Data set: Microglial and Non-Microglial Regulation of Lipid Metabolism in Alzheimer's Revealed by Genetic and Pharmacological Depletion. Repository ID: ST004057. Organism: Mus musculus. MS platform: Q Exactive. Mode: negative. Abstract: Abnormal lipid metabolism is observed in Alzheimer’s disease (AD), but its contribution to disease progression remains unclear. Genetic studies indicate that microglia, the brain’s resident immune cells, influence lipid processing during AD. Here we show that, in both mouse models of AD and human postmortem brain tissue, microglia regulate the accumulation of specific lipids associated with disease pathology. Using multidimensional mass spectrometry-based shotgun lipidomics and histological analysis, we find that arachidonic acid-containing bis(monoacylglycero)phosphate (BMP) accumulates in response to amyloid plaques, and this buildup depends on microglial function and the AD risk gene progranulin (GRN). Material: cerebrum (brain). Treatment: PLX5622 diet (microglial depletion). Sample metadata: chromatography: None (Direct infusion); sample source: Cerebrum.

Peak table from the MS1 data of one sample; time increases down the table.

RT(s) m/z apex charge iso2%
14 821.854 4.1e4 - -
14 712.484 4.1e4 2 -
14 583.471 4.0e4 - -
14 759.476 3.8e4 - -
14 771.392 3.8e4 - -
14 984.824 3.5e4 - -
14 921.848 3.4e4 - -
14 892.927 3.4e4 - -
14 574.332 3.3e4 - -
14 826.938 3.3e4 - -
14 591.476 3.1e4 1 -
14 692.940 3.1e4 - -
14 786.391 3.1e4 - -
14 710.970 3.1e4 - -
14 587.503 2.9e4 - -
14 607.471 2.8e4 - -
14 740.008 2.8e4 2 -
14 557.455 2.8e4 - -
14 958.919 2.7e4 - -
14 623.466 2.6e4 - -
14 590.949 2.6e4 - -
14 796.484 2.5e4 2 -
14 828.459 2.4e4 - -
14 639.461 2.4e4 - -
14 751.544 2.3e4 - -
14 585.396 2.3e4 - -
14 642.944 2.2e4 - -
14 700.525 2.2e4 - -
14 726.944 2.1e4 - -
14 742.938 2.1e4 - -
14 605.455 2.0e4 - -
14 586.349 1.8e4 - -
14 840.529 1.6e4 - -
14 740.940 1.5e4 - -
14 944.541 1.5e4 - -
14 784.511 2.4e4 - -
14 659.945 1.6e4 - -
16 718.464 1.2e5 1 -
16 750.498 1.2e5 - -
16 738.499 1.1e5 2 -
16 794.544 9.4e4 - -
16 797.531 9.0e4 - -
16 773.530 9.0e4 1 -
16 820.510 8.9e4 1 -
16 832.547 8.2e4 1 -
16 973.781 8.0e4 1 34
16 804.515 7.6e4 - -
16 732.479 7.6e4 1 48
16 726.542 7.5e4 - -
16 772.526 7.4e4 - -
16 887.477 6.8e4 1 -
16 827.455 6.3e4 1 -
16 854.495 6.2e4 1 -
16 772.986 5.7e4 - -
16 741.382 5.0e4 - -
16 764.522 4.9e4 - -
16 661.381 4.9e4 - -
16 802.558 4.6e4 1 -
16 863.608 4.6e4 - -
16 754.441 4.4e4 - -
16 821.543 4.3e4 - -
16 722.512 3.9e4 - -
16 651.405 3.5e4 - -
16 585.396 3.3e4 - -
16 830.589 3.3e4 - -
16 830.532 3.2e4 - -
16 744.552 3.2e4 1 -
16 758.531 3.1e4 - -
16 804.574 3.0e4 - -
16 643.382 3.0e4 - -
16 700.526 3.0e4 - -
16 630.376 2.9e4 - -
16 852.573 2.9e4 - -
16 954.839 2.8e4 - -
16 722.970 2.7e4 - -
16 607.471 2.6e4 - -
16 799.537 2.6e4 - -
16 730.545 2.5e4 - -
16 621.450 2.5e4 - -
16 623.466 2.5e4 - -
16 639.461 2.4e4 - -
16 703.403 2.3e4 - -
16 623.526 2.3e4 - -
16 679.359 2.1e4 - -
16 586.493 2.1e4 - -
16 657.296 2.1e4 - -
16 925.923 2.1e4 - -
16 876.934 2.0e4 - -
16 973.548 1.9e4 - -
16 987.580 1.7e4 - -
16 560.474 1.7e4 - -
16 690.387 1.6e4 - -
16 649.406 1.6e4 - -
16 637.445 1.5e4 - -
16 715.000 1.5e4 - -
17 756.380 1.0e5 1 -
17 814.559 9.7e4 1 -
17 735.476 9.7e4 - -
17 780.517 9.5e4 - -
17 565.437 8.9e4 1 -
